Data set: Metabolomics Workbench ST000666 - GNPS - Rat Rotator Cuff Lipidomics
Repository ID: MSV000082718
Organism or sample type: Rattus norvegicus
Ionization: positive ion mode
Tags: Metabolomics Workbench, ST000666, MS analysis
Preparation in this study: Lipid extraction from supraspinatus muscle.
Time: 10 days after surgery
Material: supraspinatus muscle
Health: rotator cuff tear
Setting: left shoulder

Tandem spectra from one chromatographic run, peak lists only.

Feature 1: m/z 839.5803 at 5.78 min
781.556,100.0 830.569,70.2 184.073,65.3 654.543,47.7 652.537,15.1
653.542,14.9 780.550,10.2

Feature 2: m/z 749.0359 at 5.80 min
744.554,100.0 184.073,29.6 627.533,15.3

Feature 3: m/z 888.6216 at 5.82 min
628.537,100.0 830.570,35.3 627.534,17.5 603.534,14.0 880.585,9.4
341.305,6.8 342.308,5.1 184.073,4.4

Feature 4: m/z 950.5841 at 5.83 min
628.537,100.0 756.554,93.9 830.565,53.5 888.573,23.2 950.583,22.7
184.073,17.5 627.536,16.0 341.305,7.8 342.308,6.1

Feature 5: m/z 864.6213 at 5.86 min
806.568,100.0 627.534,22.8 864.620,14.0 184.073,11.9 812.543,10.4
604.535,4.4

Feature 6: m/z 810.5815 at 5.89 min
810.582,100.0 184.074,53.9 782.568,20.6 185.077,5.0 186.078,4.4
669.485,4.0 767.460,2.6

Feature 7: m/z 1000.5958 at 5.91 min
806.568,100.0 1000.596,23.0 603.533,17.5 184.074,12.3 810.582,9.8
678.550,9.6 824.574,7.6 863.562,6.7

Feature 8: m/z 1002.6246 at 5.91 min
806.567,100.0 1000.599,20.2 808.572,14.7 184.074,9.1 807.569,4.8

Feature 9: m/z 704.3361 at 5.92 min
184.073,100.0 647.500,39.5 185.077,15.4

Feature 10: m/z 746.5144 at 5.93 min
184.074,100.0 704.579,52.6 185.077,24.9 186.078,9.5 720.538,9.2
359.258,4.9

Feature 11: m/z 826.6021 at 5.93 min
818.571,100.0 768.554,83.6 184.074,30.8 746.561,23.3 826.598,22.9
627.536,7.0

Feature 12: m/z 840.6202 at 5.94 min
782.567,100.0 840.617,25.9 184.074,12.1 768.555,5.6 655.557,4.3

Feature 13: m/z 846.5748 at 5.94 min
782.570,100.0 184.074,20.4 846.578,12.0 840.604,8.7 788.529,7.8
647.504,6.1 655.557,5.6

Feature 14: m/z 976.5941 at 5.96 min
782.569,100.0 976.598,25.8 184.073,11.0

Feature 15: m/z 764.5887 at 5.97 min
623.501,100.0 706.536,43.3 337.274,15.6 184.074,13.7

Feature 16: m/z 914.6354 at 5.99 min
832.584,100.0 184.074,40.1 856.583,14.8 914.629,4.7

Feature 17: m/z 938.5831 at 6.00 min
832.582,100.0 856.576,75.0 744.552,71.1 938.591,25.0 184.073,18.3
914.624,16.6 880.577,5.3

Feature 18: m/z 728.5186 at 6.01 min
718.539,100.0 728.518,30.1 184.074,29.0

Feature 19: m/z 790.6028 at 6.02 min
732.553,100.0 649.518,33.0 184.074,16.9 786.579,5.9 770.568,5.8

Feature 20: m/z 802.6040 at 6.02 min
732.554,100.0 649.520,43.0 744.552,41.2 184.074,36.2 790.549,22.9

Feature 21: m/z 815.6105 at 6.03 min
184.074,100.0 757.557,13.6 185.077,10.3 674.524,6.8 756.554,6.7
812.996,4.4

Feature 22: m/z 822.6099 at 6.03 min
815.579,100.0 184.074,31.4 764.546,6.0 814.575,4.3

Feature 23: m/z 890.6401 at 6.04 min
856.584,100.0 653.548,59.4 832.584,43.2 838.556,31.7 184.074,25.8
630.552,17.5 890.636,8.5 815.583,4.6

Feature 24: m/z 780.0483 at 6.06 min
776.556,100.0 184.073,26.7 599.501,25.6 635.502,18.4 740.516,6.4
591.533,4.2

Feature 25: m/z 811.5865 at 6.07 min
184.074,100.0 811.586,91.2 806.569,38.7 185.077,7.1 186.077,6.6

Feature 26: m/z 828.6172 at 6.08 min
769.476,100.0 645.484,95.3 811.587,61.9 623.501,10.2 770.568,8.7
810.581,6.7 806.567,6.0 184.074,5.5

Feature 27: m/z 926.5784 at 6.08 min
828.551,100.0 732.553,40.7 645.483,33.1 769.474,30.8 926.584,9.3
184.074,6.7

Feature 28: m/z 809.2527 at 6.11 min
184.074,100.0 185.076,24.8 186.078,12.0 705.589,9.9

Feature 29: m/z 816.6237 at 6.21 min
758.568,100.0 184.073,23.2 790.571,22.8 785.575,9.4

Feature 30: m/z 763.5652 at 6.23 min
760.575,100.0 184.073,95.1 185.076,34.8 186.077,19.8
